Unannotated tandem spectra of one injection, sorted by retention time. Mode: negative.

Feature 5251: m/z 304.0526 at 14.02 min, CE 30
less abundant (8-33%): 129.0198	130.0166	172.0296	175.0194	216.9904	244.9830	261.0430	264.9877	282.9824	284.9979. abundant (>33%): 173.0269	174.0242	286.0409	287.0387.

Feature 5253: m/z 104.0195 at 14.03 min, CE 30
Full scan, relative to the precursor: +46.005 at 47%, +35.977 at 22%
abundant (>33%): 55.1512	55.5069	59.0180	72.1827	72.4125.

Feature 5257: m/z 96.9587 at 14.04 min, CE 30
low abundance (<8%): 79.9556. abundant (>33%): 78.9574	96.9584.

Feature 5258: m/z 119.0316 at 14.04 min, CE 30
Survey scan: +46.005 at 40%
abundant (>33%): 53.2089	57.8258	61.2712	68.6439	92.6545	114.0714.

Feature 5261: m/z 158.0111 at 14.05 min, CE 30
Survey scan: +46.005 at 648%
low abundance (<8%): 72.9739	76.0194	87.0051	89.0233	97.0644	102.9868	105.0158	112.0048	113.0600. less abundant (8-33%): 114.9874	129.0194	158.0111. abundant (>33%): 130.0166	131.0121.

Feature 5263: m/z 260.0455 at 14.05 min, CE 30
low abundance (<8%): 128.0235. less abundant (8-33%): 131.0123	216.0388	217.0331	218.0309	242.0354	243.0310	260.0463. abundant (>33%): 129.0198	130.0167.

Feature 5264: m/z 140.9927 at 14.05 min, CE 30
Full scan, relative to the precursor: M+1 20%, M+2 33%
abundant (>33%): 51.9914	55.9067	65.9982	93.1198.

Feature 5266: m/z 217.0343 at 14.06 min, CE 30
low abundance (<8%): 70.9691	86.0084	87.0050	130.0152	131.0123	143.0348	144.0314	171.0303	181.0430	197.0032	199.0250	200.0194. less abundant (8-33%): 172.0273. abundant (>33%): 217.0329.

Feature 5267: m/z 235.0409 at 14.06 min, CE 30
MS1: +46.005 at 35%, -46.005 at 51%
less abundant (8-33%): 102.0034	103.9190	158.0108	159.0084	174.0243	188.0403	190.9840	194.9862	214.9949	235.0434. abundant (>33%): 102.9998	189.0361	217.0329	218.0312.

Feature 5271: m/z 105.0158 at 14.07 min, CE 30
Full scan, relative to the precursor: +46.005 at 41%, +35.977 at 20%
abundant (>33%): 60.4686	66.6525	67.5392	70.6673	70.9969	72.2561	74.1764.

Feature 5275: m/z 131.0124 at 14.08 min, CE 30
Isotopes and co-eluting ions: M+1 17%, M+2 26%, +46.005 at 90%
less abundant (8-33%): 52.2039	58.0555	70.1317	71.1908	87.0437	92.2927. abundant (>33%): 69.8484	97.7235.

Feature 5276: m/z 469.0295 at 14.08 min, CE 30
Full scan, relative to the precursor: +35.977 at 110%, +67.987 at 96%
low abundance (<8%): 344.9758	368.9875	388.9861	448.9983. less abundant (8-33%): 278.9886	284.9979	305.0043	325.0106	348.9912	382.1146	408.9872	428.9829. abundant (>33%): 381.1175	425.1064.

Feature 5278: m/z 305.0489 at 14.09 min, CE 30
less abundant (8-33%): 130.0167	131.0124	243.0306	244.0292	244.9831	261.0435	262.0383	264.9873	286.0409. abundant (>33%): 173.0270	174.0222	175.0193	287.0390	288.0333.

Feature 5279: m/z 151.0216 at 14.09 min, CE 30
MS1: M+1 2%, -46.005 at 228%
low abundance (<8%): 118.0823	122.9514	130.0167	151.0193. less abundant (8-33%): 104.0196. abundant (>33%): 105.0157	131.0124.

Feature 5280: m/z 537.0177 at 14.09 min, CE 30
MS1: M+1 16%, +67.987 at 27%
less abundant (8-33%): 88.0474	177.1312	413.0020	449.1427. abundant (>33%): 352.9814	372.9913	392.9973.

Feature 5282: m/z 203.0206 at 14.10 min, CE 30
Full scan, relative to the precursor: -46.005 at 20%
low abundance (<8%): 160.0271	174.0222	182.9882. less abundant (8-33%): 129.0198	130.0166. abundant (>33%): 157.0152	158.0108.

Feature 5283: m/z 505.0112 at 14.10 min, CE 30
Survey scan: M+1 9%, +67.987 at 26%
less abundant (8-33%): 105.9819	318.9824	339.0073	364.9865	378.9813	380.9977	396.9805	404.9844	424.9914	444.9915	464.9885	486.5174. abundant (>33%): 340.9811	360.9907.

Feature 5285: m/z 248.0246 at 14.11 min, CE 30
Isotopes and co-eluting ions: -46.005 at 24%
less abundant (8-33%): 130.0165	131.0120	173.0266	201.0216	217.0357	220.0295	221.0266	228.9901. abundant (>33%): 174.0241	175.0191	202.0195	203.0147	218.0307	219.0264.

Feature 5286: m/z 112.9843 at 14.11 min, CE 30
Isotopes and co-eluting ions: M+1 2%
low abundance (<8%): 112.9837. abundant (>33%): 68.9942.

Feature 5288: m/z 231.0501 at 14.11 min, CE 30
low abundance (<8%): 86.0084	87.0050	99.9245	101.0036	115.9193	116.9273	144.9225	182.9855	185.8742	187.8708	190.9915	210.9992	213.0402. abundant (>33%): 231.0515.

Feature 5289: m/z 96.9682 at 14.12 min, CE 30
low abundance (<8%): 70.9000	79.9556. abundant (>33%): 78.9574.

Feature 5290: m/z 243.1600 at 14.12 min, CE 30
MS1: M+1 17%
low abundance (<8%): 174.9556	182.1619. less abundant (8-33%): 181.1584	226.1543. abundant (>33%): 225.1509	243.1603.

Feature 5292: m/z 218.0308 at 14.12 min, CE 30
low abundance (<8%): 86.0085	87.0052	144.0314	145.0284	171.0302	172.0271	173.0244	198.9983	200.0198	201.0159. abundant (>33%): 218.0310.

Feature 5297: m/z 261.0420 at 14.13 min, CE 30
low abundance (<8%): 216.0392	219.0266. less abundant (8-33%): 129.0198	217.0330	218.0312	243.0309	244.0258	261.0437. abundant (>33%): 130.0166	131.0123.

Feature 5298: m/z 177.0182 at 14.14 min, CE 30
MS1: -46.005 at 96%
less abundant (8-33%): 130.0167	133.0076	148.9547	156.9891	177.0172. abundant (>33%): 92.9939	113.0008	131.0142	132.0123.

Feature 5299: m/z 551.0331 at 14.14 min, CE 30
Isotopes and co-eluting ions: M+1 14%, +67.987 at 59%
less abundant (8-33%): 298.9917	326.9869	340.9814	390.9877	407.0174	450.9902	470.9901. abundant (>33%): 346.9957	366.9976	387.0071	410.9872.

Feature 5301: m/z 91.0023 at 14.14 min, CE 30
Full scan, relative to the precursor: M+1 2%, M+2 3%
abundant (>33%): 53.0146	62.0561	65.0629	80.0113	88.9222.

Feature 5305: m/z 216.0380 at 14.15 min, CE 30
low abundance (<8%): 85.0125	87.0051	130.0152	133.0090	143.0348	152.9977	170.0333	176.9971	197.0032	198.0274	199.0250. less abundant (8-33%): 86.0085	171.0308. abundant (>33%): 216.0385.

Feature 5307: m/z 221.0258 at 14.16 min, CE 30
low abundance (<8%): 103.9190	113.0008	130.0167	176.0184	185.8742	191.0140	192.9899. less abundant (8-33%): 89.0036	131.0122	145.0284	154.9920	221.0297. abundant (>33%): 174.0239	175.0191.

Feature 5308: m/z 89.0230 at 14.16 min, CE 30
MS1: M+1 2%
low abundance (<8%): 78.4389. less abundant (8-33%): 70.2600. abundant (>33%): 89.0233.

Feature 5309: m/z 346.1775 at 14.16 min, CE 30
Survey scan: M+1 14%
low abundance (<8%): 78.9574	85.0028	128.0097	139.1035	278.9886	303.0487	314.0318	315.0265	329.0436. less abundant (8-33%): 302.0504	306.9806	326.9869	328.0491. abundant (>33%): 346.1762.

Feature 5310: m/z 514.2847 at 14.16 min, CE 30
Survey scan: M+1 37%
low abundance (<8%): 311.0134	322.9970	331.0169	350.9848	414.9834	434.9866	454.9772	474.0100	475.0100	495.0142. abundant (>33%): 514.2894.

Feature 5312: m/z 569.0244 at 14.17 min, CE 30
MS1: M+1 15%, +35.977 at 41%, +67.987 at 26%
less abundant (8-33%): 76.9912	85.8732	93.0926	378.9813	428.9745	453.5446. abundant (>33%): 364.9839	384.9917	404.9914	424.9997.

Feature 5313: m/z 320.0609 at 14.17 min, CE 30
less abundant (8-33%): 130.0152	204.9881	238.9923	278.9842	288.0338	301.0521	303.0487. abundant (>33%): 131.0123	174.0242	175.0194	188.0390	189.0355	254.9852	302.0500.

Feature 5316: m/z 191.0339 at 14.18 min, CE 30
low abundance (<8%): 69.9693	87.9239	103.9189	105.0158	111.0073	129.0198	130.0163	131.0123	142.9926	170.9858. less abundant (8-33%): 58.9931	146.9373. abundant (>33%): 102.9472.

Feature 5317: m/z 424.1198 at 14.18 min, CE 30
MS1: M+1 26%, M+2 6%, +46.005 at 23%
low abundance (<8%): 223.0223	278.9841	295.9213	298.9917	316.9817	318.9824	342.9850	343.9873	344.9758	364.9865	381.1160	384.9859	404.9922. abundant (>33%): 424.1202.

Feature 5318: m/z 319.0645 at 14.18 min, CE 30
less abundant (8-33%): 130.0152	173.0270	214.9942	232.9823	258.9995. abundant (>33%): 174.0220	175.0193	188.0391	189.0363	278.9809	287.0396	298.9950	301.0520	302.0495.

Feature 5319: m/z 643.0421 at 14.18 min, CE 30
less abundant (8-33%): 428.9998	522.9940	631.4052. abundant (>33%): 418.9893	438.9983	455.0049	459.0080	479.0121	498.9973.

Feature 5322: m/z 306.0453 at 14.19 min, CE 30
low abundance (<8%): 245.0230	261.0396. less abundant (8-33%): 130.0168	131.0124	173.0272	244.0298	262.0390	263.0347	266.9872	287.0396	289.0327. abundant (>33%): 174.0244	175.0194	288.0338.

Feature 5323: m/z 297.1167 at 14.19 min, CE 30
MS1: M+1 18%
low abundance (<8%): 92.0870	96.9584	112.9837	180.9114	228.9868	256.9823	276.9872. abundant (>33%): 297.1175.

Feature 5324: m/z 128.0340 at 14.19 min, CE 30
abundant (>33%): 54.8460	71.2655	76.3639	111.7354	115.9951	128.0344.

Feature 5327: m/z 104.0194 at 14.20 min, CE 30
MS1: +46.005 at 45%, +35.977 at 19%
less abundant (8-33%): 58.3334	68.4695. abundant (>33%): 70.4722.

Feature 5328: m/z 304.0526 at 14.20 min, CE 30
low abundance (<8%): 131.0123	216.9904. less abundant (8-33%): 129.0198	130.0167	172.0318	175.0197	243.0308	244.9830	261.0436	264.9923. abundant (>33%): 173.0270	174.0241	286.0411	287.0396.

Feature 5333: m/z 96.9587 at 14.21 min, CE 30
low abundance (<8%): 71.7617	79.9556. abundant (>33%): 78.9574	96.9584.

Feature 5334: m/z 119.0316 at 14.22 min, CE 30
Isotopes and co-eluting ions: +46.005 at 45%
abundant (>33%): 56.5603	66.8506	72.9733	87.6009.

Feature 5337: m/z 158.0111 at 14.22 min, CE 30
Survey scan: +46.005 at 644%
low abundance (<8%): 86.9928	92.9947	97.0644	102.9878	112.0059	113.0589. less abundant (8-33%): 114.9875	129.0201	158.0110. abundant (>33%): 130.0153	131.0124.

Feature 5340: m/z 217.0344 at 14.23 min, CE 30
low abundance (<8%): 85.0125	86.0084	87.0051	126.0582	130.0152	131.0123	143.0348	144.0309	171.0300	197.0032	199.0223	200.0194. less abundant (8-33%): 172.0275. abundant (>33%): 217.0329.

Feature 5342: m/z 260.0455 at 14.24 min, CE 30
low abundance (<8%): 128.0234	242.0345	260.0461. less abundant (8-33%): 131.0123	216.0384	217.0357	218.0309	243.0305. abundant (>33%): 129.0198	130.0167.

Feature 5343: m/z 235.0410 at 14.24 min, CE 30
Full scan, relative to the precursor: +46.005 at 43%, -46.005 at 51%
low abundance (<8%): 170.9878	175.0215. less abundant (8-33%): 102.0036	131.0123	150.9999	159.0065	174.0243	188.0392	194.9862. abundant (>33%): 102.9997	189.0363	214.9942	217.0358	218.0309.

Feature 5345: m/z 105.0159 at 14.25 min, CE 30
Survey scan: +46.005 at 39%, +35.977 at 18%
abundant (>33%): 50.3935	70.9975	80.0004	89.5072	92.8078.

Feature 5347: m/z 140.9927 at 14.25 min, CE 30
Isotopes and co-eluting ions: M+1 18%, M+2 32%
less abundant (8-33%): 50.8032	74.2832	75.9780	97.0680	97.7235. abundant (>33%): 69.8058.

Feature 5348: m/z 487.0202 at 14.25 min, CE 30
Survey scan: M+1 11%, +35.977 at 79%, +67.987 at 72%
less abundant (8-33%): 101.9841	257.1122	302.9887	316.9817	363.0042	366.9855	386.9855	399.0063	406.9940	426.9841	446.9837. abundant (>33%): 322.9907	342.9970.

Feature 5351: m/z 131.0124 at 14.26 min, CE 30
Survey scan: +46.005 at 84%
less abundant (8-33%): 91.9254. abundant (>33%): 58.7203	70.5868	97.7171	104.2968	112.8994	114.3886	126.2208	131.0123.

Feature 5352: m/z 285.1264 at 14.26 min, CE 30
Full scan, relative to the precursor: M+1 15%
low abundance (<8%): 244.9826	264.9883	267.1949. abundant (>33%): 78.9574.

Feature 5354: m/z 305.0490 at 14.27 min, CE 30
less abundant (8-33%): 130.0165	131.0121	243.0292	244.0299	244.9827	261.0432	262.0381	264.9912	286.0395. abundant (>33%): 173.0267	174.0240	175.0190	287.0390	288.0334.

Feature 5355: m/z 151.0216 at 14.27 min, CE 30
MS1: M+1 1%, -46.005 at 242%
low abundance (<8%): 97.9742	122.9514	132.1504. less abundant (8-33%): 69.8828	104.0196	130.0167. abundant (>33%): 105.0157	131.0119.

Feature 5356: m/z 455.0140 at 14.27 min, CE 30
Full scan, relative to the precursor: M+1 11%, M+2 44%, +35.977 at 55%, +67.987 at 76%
less abundant (8-33%): 122.0473	129.9956	288.9914	304.9844	311.9938. abundant (>33%): 290.9865	310.9926	328.9814	330.9998	354.9854	374.9893	394.9924	408.2804	414.9914.

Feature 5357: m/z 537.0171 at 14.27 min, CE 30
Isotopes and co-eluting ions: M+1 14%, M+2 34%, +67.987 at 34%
less abundant (8-33%): 197.0661	222.8613	322.9915	366.9788	396.9880	413.0020	416.9791	436.9812	451.2174	456.9906	496.9945. abundant (>33%): 352.9814	372.9901	392.9966.

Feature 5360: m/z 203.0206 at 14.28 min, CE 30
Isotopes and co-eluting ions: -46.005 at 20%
low abundance (<8%): 129.0197. less abundant (8-33%): 130.0166. abundant (>33%): 157.0152	158.0108.

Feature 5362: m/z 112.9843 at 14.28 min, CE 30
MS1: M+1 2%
low abundance (<8%): 71.0077	112.9848. abundant (>33%): 68.9942.

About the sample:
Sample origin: Homo sapiens
Acquired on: Agilent 6545 QTOF
Preparation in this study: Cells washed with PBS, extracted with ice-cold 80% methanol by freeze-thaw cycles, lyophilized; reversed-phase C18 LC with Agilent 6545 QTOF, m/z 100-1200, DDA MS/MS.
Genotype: control (empty vector)
Material: breast cancer cells
Extract: 80% methanol
Strain: MDA-MB-231
Run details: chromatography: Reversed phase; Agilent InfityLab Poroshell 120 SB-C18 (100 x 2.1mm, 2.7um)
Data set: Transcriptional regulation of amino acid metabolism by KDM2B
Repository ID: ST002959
